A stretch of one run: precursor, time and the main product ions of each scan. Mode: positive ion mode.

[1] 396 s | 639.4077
128.9531 = 5.2
156.0721 = 8.1
158.9629 = 13.5
185.8953 = 5.2
200.9493 = 10.0
210.1184 = 7.4
226.9567 = 18.3
283.0394 = 5.1
284.8504 = 8.0
309.2793 = 5.6
336.9092 = 5.6
337.8567 = 7.3
388.7686 = 7.1
428.0040 = 6.4
447.2673 = 7.1
477.2488 = 7.1
512.9238 = 6.4
553.2756 = 7.3
568.4880 = 5.4
618.1548 = 5.4
626.2296 = 8.6
639.4075 = 100.0

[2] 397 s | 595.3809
86.0624 = 6.0
158.9634 = 6.1
184.8806 = 7.2
200.0982 = 4.1
200.9533 = 8.5
225.0751 = 5.4
226.9540 = 7.4
252.8822 = 11.7
259.1652 = 4.7
299.1233 = 7.9
320.8667 = 6.3
334.1317 = 5.2
394.3229 = 3.8
395.2041 = 6.0
431.2252 = 5.4
436.9419 = 4.6
462.0970 = 4.3
478.9773 = 4.7
506.8700 = 8.0
592.4111 = 10.9
593.4012 = 9.3
595.3857 = 100.0

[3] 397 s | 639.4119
124.0822 = 10.3
175.0339 = 9.3
184.0711 = 12.4
184.8873 = 10.3
200.9496 = 9.0
226.9568 = 10.6
282.8813 = 13.0
313.0263 = 13.0
324.8533 = 9.3
342.2625 = 11.1
346.9800 = 10.6
347.0456 = 13.0
349.2693 = 11.4
367.1046 = 11.6
404.1904 = 12.7
442.8864 = 10.3
501.1344 = 10.1
502.9747 = 13.0
508.1791 = 9.5
574.3362 = 10.3
619.1468 = 10.1
639.4087 = 100.0

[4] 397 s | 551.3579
80.9489 = 3.8
148.9553 = 7.2
180.0611 = 5.8
225.8799 = 7.3
264.2599 = 5.2
271.0439 = 4.4
346.2118 = 5.5
353.2558 = 5.0
357.1409 = 3.7
404.3079 = 8.2
486.1845 = 5.5
548.0419 = 5.0
548.7993 = 6.0
549.0529 = 3.8
551.3568 = 100.0

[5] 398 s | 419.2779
166.0667 = 7.0
176.9689 = 8.8
184.0729 = 21.5
210.0527 = 7.8
299.0653 = 7.0
305.1368 = 8.8
330.0154 = 6.5
343.2230 = 12.5
416.2941 = 6.3
417.2681 = 4.9
419.2762 = 100.0

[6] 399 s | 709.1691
90.9774 = 7.3
128.9516 = 7.8
158.9614 = 16.6
216.9257 = 7.6
240.0671 = 7.3
242.9414 = 8.2
336.9160 = 7.3
392.2171 = 8.0
521.1460 = 8.6
522.1365 = 15.3
523.1356 = 11.1
544.9352 = 11.1
545.1243 = 7.3
576.0527 = 7.8
592.1524 = 7.3
617.1507 = 11.1
660.1520 = 13.2
678.1423 = 22.0
679.1513 = 12.0
707.1644 = 100.0
707.4978 = 62.1
709.1655 = 62.3

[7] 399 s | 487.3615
90.9758 = 6.5
184.8911 = 7.0
200.2008 = 4.3
216.9258 = 5.1
228.2312 = 14.2
257.2634 = 3.5
264.7200 = 4.9
283.2617 = 8.1
311.2842 = 5.0
319.1829 = 3.9
330.8888 = 3.1
347.1122 = 3.8
384.0962 = 3.6
389.2602 = 4.6
439.2834 = 3.7
484.2715 = 3.1
485.2940 = 2.6
485.3446 = 11.0
487.3589 = 100.0

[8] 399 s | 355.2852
77.0059 = 20.2
80.9501 = 13.1
82.9461 = 8.3
95.0872 = 24.3
96.0926 = 10.7
101.0393 = 6.7
105.0379 = 7.6
115.0560 = 10.2
129.0734 = 7.4
135.0496 = 8.1
150.0655 = 8.3
182.8932 = 9.3
184.8855 = 16.2
213.1645 = 8.3
231.1404 = 11.2
245.1909 = 9.5
269.0050 = 8.1
279.2601 = 16.4
295.0494 = 10.0
301.1063 = 11.9
313.2036 = 6.7
355.2814 = 100.0

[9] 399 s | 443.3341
95.0878 = 2.3
128.9558 = 2.5
203.8982 = 2.3
289.2769 = 2.6
299.0515 = 2.3
301.1088 = 3.6
357.2288 = 1.8
359.0264 = 2.1
367.7183 = 2.3
440.7932 = 1.9
441.3202 = 10.9
441.4297 = 1.9
443.3347 = 100.0

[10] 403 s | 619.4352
393.9696 = 6.2
413.9772 = 4.3
455.9882 = 10.6
476.0020 = 8.4
477.9927 = 13.2
540.0073 = 39.9
541.0094 = 4.6
557.1619 = 51.8
558.0174 = 6.2
558.1656 = 30.2
559.1693 = 6.0
616.1763 = 100.0
617.1782 = 68.4
619.4401 = 15.7

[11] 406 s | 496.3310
90.9774 = 51.1
158.9643 = 65.5
184.8883 = 7.1
226.9519 = 100.0
230.2515 = 10.7
247.1285 = 9.8
250.0029 = 8.9
252.8767 = 8.9
259.1312 = 14.6
294.8598 = 7.5
305.1345 = 10.5
311.2934 = 5.7
312.8290 = 7.3
348.7917 = 6.2
360.3262 = 10.0
402.4024 = 11.0
416.2198 = 7.3
421.3033 = 6.6
491.4456 = 7.3
493.2223 = 6.8
494.3304 = 5.9
496.3252 = 46.8

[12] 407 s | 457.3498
184.8886 = 24.0
194.1433 = 4.5
226.1826 = 4.8
252.8713 = 5.1
334.3453 = 5.4
346.8706 = 7.7
354.4157 = 6.4
382.3802 = 3.7
455.0294 = 4.9
455.3288 = 9.2
457.3517 = 100.0

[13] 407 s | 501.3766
83.0604 = 6.0
90.9778 = 49.5
158.9638 = 35.2
159.9646 = 11.1
161.0204 = 5.4
184.8902 = 14.4
203.8941 = 5.5
226.9506 = 19.9
227.8768 = 8.9
228.8737 = 5.5
230.0051 = 6.7
253.8835 = 6.0
261.1539 = 6.9
265.1745 = 5.1
307.1934 = 5.8
315.1370 = 5.2
319.1308 = 5.2
355.2155 = 6.5
388.7460 = 8.5
399.0656 = 5.5
498.4664 = 6.8
501.3783 = 100.0

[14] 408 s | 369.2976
88.0756 = 8.2
90.9779 = 7.0
173.0835 = 5.2
179.0583 = 10.2
184.8887 = 33.6
185.8925 = 14.1
186.8866 = 8.9
204.0373 = 5.5
260.0112 = 9.3
263.0059 = 5.9
264.2720 = 11.1
266.9997 = 9.5
280.8796 = 9.1
285.0114 = 8.9
307.0891 = 9.1
333.2737 = 12.0
369.2954 = 100.0

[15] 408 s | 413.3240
80.9491 = 5.4
82.9463 = 3.9
125.0015 = 7.3
132.9981 = 3.9
140.0704 = 3.4
150.9325 = 6.6
181.0847 = 7.3
184.0726 = 13.4
184.8899 = 4.2
216.9268 = 5.0
264.2721 = 8.7
343.1440 = 8.3
358.1204 = 4.3
413.3226 = 100.0

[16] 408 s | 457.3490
90.9766 = 2.9
102.1278 = 4.3
105.0119 = 4.6
119.0846 = 2.7
128.9537 = 3.0
182.8949 = 2.9
184.8883 = 23.4
185.8894 = 3.6
206.9127 = 4.0
212.1004 = 4.3
250.8795 = 2.5
305.1484 = 3.6
315.2510 = 2.7
339.1513 = 3.9
342.0778 = 3.1
353.1347 = 3.2
360.1955 = 4.5
393.2179 = 2.4
438.2196 = 5.8
440.1397 = 5.2
455.3311 = 2.1
457.3492 = 100.0

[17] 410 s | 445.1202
103.9528 = 4.8
128.9516 = 11.5
174.9418 = 4.7
176.0717 = 5.9
220.9045 = 8.5
225.0386 = 9.2
243.0410 = 4.9
262.8711 = 5.9
264.2673 = 7.0
284.0298 = 4.4
302.8673 = 5.2
324.9768 = 5.1
341.0146 = 12.3
342.9847 = 5.1
359.0264 = 17.7
361.0215 = 11.2
403.2337 = 4.9
443.3323 = 100.0

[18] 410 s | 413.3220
80.9457 = 4.1
101.0621 = 5.0
117.0719 = 5.1
119.0838 = 5.4
140.9689 = 5.2
158.9555 = 3.6
171.0659 = 4.0
198.1802 = 4.0
261.1071 = 3.8
327.1961 = 4.3
345.2362 = 6.1
397.2860 = 4.5
411.1767 = 4.8
411.3059 = 3.6
413.3230 = 100.0

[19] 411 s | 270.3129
102.1268 = 5.3
111.1183 = 4.6
156.0879 = 4.3
184.2049 = 5.3
186.2209 = 27.1
187.2313 = 6.2
254.2469 = 3.5
270.3138 = 100.0

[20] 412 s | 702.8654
90.9762 = 20.3
106.9674 = 6.2
119.0077 = 5.9
158.9622 = 48.0
200.9510 = 12.6
226.9516 = 100.0
227.9463 = 6.5
294.9574 = 5.9
333.0544 = 7.2
362.9213 = 10.4
436.0380 = 5.6
490.1336 = 6.1
521.1379 = 27.1
576.1213 = 10.4
602.1289 = 5.9
615.1266 = 7.4
616.1491 = 9.9
661.1794 = 7.9
667.1558 = 7.0
678.1518 = 22.7
679.1577 = 10.4
700.1743 = 5.7

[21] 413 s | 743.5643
83.0601 = 5.2
90.9794 = 6.9
95.0881 = 4.8
128.9527 = 8.8
184.0727 = 27.3
200.9523 = 55.5
252.8799 = 4.4
264.9265 = 8.1
290.8585 = 8.1
291.2373 = 5.0
332.8898 = 5.0
336.9258 = 30.6
338.9277 = 4.8
358.8454 = 4.9
378.9104 = 4.4
404.9150 = 15.2
421.9601 = 4.6
560.1492 = 5.5
646.1729 = 5.2
652.1591 = 8.3
739.5222 = 4.4
743.5657 = 100.0

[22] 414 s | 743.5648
150.0441 = 4.8
158.9635 = 6.7
184.0741 = 17.2
200.9509 = 46.2
218.9220 = 3.4
226.9524 = 7.3
292.1320 = 4.4
320.8625 = 3.8
336.9227 = 17.6
337.9211 = 4.1
361.2314 = 3.7
388.8150 = 3.2
404.9135 = 8.2
437.2065 = 3.7
453.2004 = 3.8
473.9136 = 3.3
500.1561 = 4.0
581.9492 = 3.6
700.9649 = 3.6
702.1314 = 3.4
732.3958 = 3.7
743.5631 = 100.0

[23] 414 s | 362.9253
83.0841 = 5.3
90.9778 = 100.0
128.9523 = 4.9
152.0787 = 4.5
154.0293 = 5.8
158.9625 = 27.7
184.8919 = 12.5
226.9479 = 6.8
226.9698 = 4.7
227.0323 = 5.9
281.1445 = 6.7
346.2936 = 5.4
361.1479 = 10.7
361.2396 = 11.6

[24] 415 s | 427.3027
90.9775 = 65.4
91.9768 = 6.5
128.9533 = 5.8
158.9646 = 49.0
169.0349 = 7.3
172.0162 = 7.5
226.9547 = 18.6
227.1458 = 4.3
260.8672 = 3.7
273.9004 = 6.3
289.1681 = 4.7
293.1334 = 5.3
301.2955 = 10.1
333.1855 = 5.5
411.1748 = 5.6
424.3199 = 5.6
425.1862 = 8.8
425.2882 = 5.1
427.3033 = 100.0

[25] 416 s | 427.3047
90.9764 = 69.4
95.0868 = 4.6
132.9912 = 4.4
158.9632 = 42.8
178.9850 = 4.9
184.8904 = 18.4
185.8876 = 5.1
189.0139 = 5.1
222.9768 = 6.6
226.9522 = 18.8
244.8403 = 4.0
248.1755 = 4.4
265.1204 = 4.4
266.1996 = 3.9
300.9729 = 6.9
301.1412 = 4.4
336.3296 = 5.0
345.2074 = 3.9
386.1826 = 3.7
424.2980 = 6.3
425.3289 = 4.8
427.3015 = 100.0

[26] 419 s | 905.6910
86.0990 = 10.2
128.9559 = 5.3
158.9623 = 11.7
200.9510 = 8.0
226.9539 = 22.3
257.8663 = 4.7
362.9233 = 55.6
430.9123 = 34.1
610.0856 = 5.1
630.0678 = 5.0
634.8779 = 5.1
654.6212 = 9.1
702.8578 = 5.0
778.6102 = 19.7
780.6005 = 11.6
837.6790 = 20.7
839.3008 = 4.8
839.6801 = 6.8
841.6404 = 5.1
903.2324 = 4.7
903.7202 = 5.7
905.6920 = 100.0

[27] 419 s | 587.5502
90.9780 = 4.7
158.9618 = 5.0
171.0489 = 5.9
174.9475 = 4.3
175.0739 = 4.9
216.9179 = 4.8
221.1169 = 4.7
226.9507 = 12.0
247.1193 = 7.1
250.1777 = 4.3
252.0518 = 4.8
252.8862 = 4.1
265.1751 = 4.9
270.2735 = 5.0
281.2985 = 5.8
471.2932 = 4.4
477.1836 = 4.4
519.4391 = 4.4
531.4699 = 4.1
584.9002 = 6.5
585.4419 = 4.2
587.5485 = 100.0

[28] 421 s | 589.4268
90.9803 = 6.4
126.0347 = 5.4
140.0652 = 5.6
155.1166 = 5.5
184.8875 = 9.0
198.1233 = 5.3
200.9513 = 5.6
216.9189 = 7.6
248.8826 = 5.0
252.8747 = 13.1
283.2534 = 4.7
291.2371 = 4.7
310.9989 = 7.8
415.2385 = 5.4
455.2867 = 5.7
486.2970 = 5.3
511.2454 = 6.6
545.3711 = 9.5
587.3259 = 5.3
587.4070 = 8.3
587.5494 = 100.0
589.4343 = 47.8

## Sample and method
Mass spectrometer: maXis
Study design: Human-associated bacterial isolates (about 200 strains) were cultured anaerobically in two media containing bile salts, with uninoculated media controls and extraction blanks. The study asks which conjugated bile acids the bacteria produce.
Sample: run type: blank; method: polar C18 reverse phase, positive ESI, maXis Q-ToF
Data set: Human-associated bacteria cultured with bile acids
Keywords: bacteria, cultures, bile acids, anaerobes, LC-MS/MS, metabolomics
